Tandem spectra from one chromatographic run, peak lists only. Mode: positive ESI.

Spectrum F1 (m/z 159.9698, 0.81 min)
strong (>30%): 84.9605 95.9698 97.9673 99.0798 100.9489 113.9601 116.9751 120.9559 131.9739 137.9876 141.9570 141.9778 143.9559 159.9724
medium (5-30%): 83.0805

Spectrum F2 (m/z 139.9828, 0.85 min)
strong (>30%): 82.0274 139.9842
medium (5-30%): 98.9592 99.9537 116.9653 116.9879 117.0113 121.9679 122.9673

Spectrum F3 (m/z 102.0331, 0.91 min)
strong (>30%): 79.0161 88.0212 97.0288
medium (5-30%): 84.9558 91.0216 100.0321
weak (<5%): 88.0998

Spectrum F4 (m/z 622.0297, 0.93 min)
strong (>30%): 622.0302
medium (5-30%): 193.0459 227.9327 228.9905 243.9419 270.9164 285.9433 290.9203 329.9559 332.9348 352.0213 373.9737 393.9773 413.9638 415.9807 440.9251 474.1243 475.9963 499.7522 503.8272 520.7964 522.7810 527.0126 528.2411 536.7883 558.0091 562.9172 605.4863

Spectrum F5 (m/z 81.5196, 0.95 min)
strong (>30%): 79.0167

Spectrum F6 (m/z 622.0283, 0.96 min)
strong (>30%): 622.0303
medium (5-30%): 111.0144 164.9591 186.9621 223.9343 226.9223 227.9898 229.9031 247.9297 248.9074 248.9859 268.9304 269.9421 316.9306 336.9519 349.9615 352.1407 357.8270 370.9540 373.9546 414.9879 439.1569 492.2471 494.0087 508.8423 521.7724 540.4058 604.0098

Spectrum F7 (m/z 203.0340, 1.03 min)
strong (>30%): 114.0939 118.9440 130.0873 131.9762 138.9900 143.9988 152.0974 153.9987 161.9723 162.0091 162.9934 167.1059 180.0200 181.0123 181.9747 182.0338 182.9953 185.9820 186.8344 186.9921
medium (5-30%): 144.0991 155.9366 159.9720 179.1296 179.9955 188.9765 189.9480 196.9885

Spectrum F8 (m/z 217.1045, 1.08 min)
strong (>30%): 128.9556 129.9736 129.9940 163.9211 164.9868 176.9247 176.9644 177.9815 181.0662 181.9073 186.9372 194.9475 202.0824 217.1083
medium (5-30%): 95.0874 193.0013 193.9997
weak (<5%): 174.2140 188.8750 201.9214

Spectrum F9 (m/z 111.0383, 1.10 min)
strong (>30%): 87.0040 88.0215 96.0092 97.0272 99.0112
medium (5-30%): 78.0008 102.1385
weak (<5%): 105.9121

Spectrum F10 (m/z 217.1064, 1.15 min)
strong (>30%): 126.9544 150.0155 151.9430 158.9577 175.9385 194.9417 217.1024
medium (5-30%): 87.0430 116.9639 125.9884 130.9709 143.9918 158.0866 159.9721 171.0120 172.9989 176.0219 186.9296 193.9421 195.0484 200.9568 201.1091 211.9456

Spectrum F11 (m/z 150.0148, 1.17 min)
strong (>30%): 89.0560 130.9891 132.0038 140.0586 150.0148
medium (5-30%): 116.9639 117.9659 133.0038

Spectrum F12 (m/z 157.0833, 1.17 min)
strong (>30%): 95.9737 106.9904 111.9654 116.9811 134.9853 139.9856 157.0862

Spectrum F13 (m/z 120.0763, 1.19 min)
strong (>30%): 83.1131 84.9614 97.0258 102.9751 106.0334

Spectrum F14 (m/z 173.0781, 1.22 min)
strong (>30%): 114.0960 124.0209 133.0104 150.0190 154.9621 155.1453 159.9892 173.0791
medium (5-30%): 90.9742 117.9699 125.9859 132.0034

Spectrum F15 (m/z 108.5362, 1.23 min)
strong (>30%): 87.0035 88.0227 97.0244
medium (5-30%): 77.9976 96.0067 106.0312

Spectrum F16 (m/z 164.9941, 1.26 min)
strong (>30%): 81.9464 114.9748 124.0890 125.0217 131.0278 133.0198 139.9809 141.9733 143.9917 160.9517 162.9988

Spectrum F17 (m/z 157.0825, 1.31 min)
strong (>30%): 95.9700 116.9727 118.9463 120.9890 138.9481 139.9812 141.1055 157.0808
medium (5-30%): 106.9894 124.9953

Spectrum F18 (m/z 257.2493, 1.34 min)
strong (>30%): 89.0620 117.0870 138.9016 167.0141 172.0960 184.0115 186.9765 189.8338 213.0332 217.9568 233.0924 239.1494 240.0984
medium (5-30%): 111.0421 115.9988 135.1176 181.9782 214.0036 239.1966 240.1539 241.0173
weak (<5%): 179.1437 206.1085

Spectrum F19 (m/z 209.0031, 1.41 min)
strong (>30%): 125.9842 141.0252 144.0039 144.9622 150.9328 150.9645 151.9922 166.9984 167.9529 184.9941 185.9875 186.9897 192.9994
medium (5-30%): 139.9812 175.0950 187.0767
weak (<5%): 124.1565

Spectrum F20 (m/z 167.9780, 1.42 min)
strong (>30%): 149.9686 167.9775
medium (5-30%): 84.9576 97.9532 98.9600 105.9809 108.0370 116.9667 121.9797 124.0833 125.9875 126.9731 127.9848 131.9285 139.9805 140.0046 140.9921 143.9976 144.9618 145.9583 148.9752 149.9329 150.9693 151.0933 155.9838 162.0054 164.9849
weak (<5%): 147.0546

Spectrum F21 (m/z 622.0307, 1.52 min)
strong (>30%): 331.9565 491.5247 540.0179 622.0300
medium (5-30%): 182.9768 191.9566 204.9735 243.9361 247.9332 250.9225 254.0976 287.9510 290.9343 296.7827 351.9659 388.9193 393.9698 394.9730 408.7506 413.9725 434.9346 436.4618 455.9940 460.9961 512.8559 517.9880 541.0043 545.8091

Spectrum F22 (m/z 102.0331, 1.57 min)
strong (>30%): 79.0168 88.0234 97.0276
medium (5-30%): 84.9597 91.0306 98.0197

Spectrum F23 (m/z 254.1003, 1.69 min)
strong (>30%): 84.9578 116.0028 170.0309 172.0990 176.0302 182.9877 193.1514 194.0754 202.9293 205.9882 212.0965 214.0089 220.9517 227.0097 238.1487 254.0972

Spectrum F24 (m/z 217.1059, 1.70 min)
strong (>30%): 157.9744 194.9449 195.9494 198.9610 199.0227 199.0985 217.1034
medium (5-30%): 87.0413 111.0418 125.9864 131.9673 156.9664 158.0806 161.0302 177.9239 181.9724 183.0602 192.9524 193.9424 205.9824 212.9485 214.9289

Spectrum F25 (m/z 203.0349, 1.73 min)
strong (>30%): 97.9886 101.0529 109.1039 130.0851 131.9741 139.0042 139.9811 143.9951 144.0992 146.0101 148.9994 162.0074 162.9684 167.9940 169.0832 175.0764 180.0156 180.1024 180.8582 181.0107 186.9243 191.0156
medium (5-30%): 135.9643 158.9629 178.9941 193.1042
weak (<5%): 175.9034

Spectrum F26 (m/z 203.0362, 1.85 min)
strong (>30%): 114.0940 143.9918 159.9747 159.9923 160.9695 160.9896 162.0079 165.9797 178.9755 181.0240 184.9722
medium (5-30%): 84.9541 130.0874 133.9687 137.9841 144.9908 163.0063 179.0127 179.9850 180.0170
weak (<5%): 75.0842 157.0236 166.0591

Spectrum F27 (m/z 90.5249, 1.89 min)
strong (>30%): 88.0210
medium (5-30%): 77.9643 79.0167 80.0140

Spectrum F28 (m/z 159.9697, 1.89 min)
strong (>30%): 96.9756 119.9749 133.9939 141.9563 159.9715
medium (5-30%): 95.9718 97.9675 101.9498 102.0004 137.9886 141.0108 142.9558 142.9843 144.0299 151.8866

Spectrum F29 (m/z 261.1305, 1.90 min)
strong (>30%): 154.9401 160.8332 162.0044 173.0120 179.9875 203.0308 227.0002 261.1303
medium (5-30%): 180.0115 216.9239 239.9526 253.0746
weak (<5%): 183.9649 232.8972

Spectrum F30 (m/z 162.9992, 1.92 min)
strong (>30%): 139.9830
medium (5-30%): 98.9513 117.9820 118.9722 121.9683 122.1594 137.0537 138.9853 140.9777 141.9781 143.9989 145.0984 150.9887

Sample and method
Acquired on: maXis
Study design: Skin swabs from Hadza people and from chimpanzees, plus environmental items such as repellents, were profiled by untargeted LC-MS/MS. The design compares skin of different body sites and species against control blanks.
Method: C18 reversed-phase, positive mode, maXis
Run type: blank
Study: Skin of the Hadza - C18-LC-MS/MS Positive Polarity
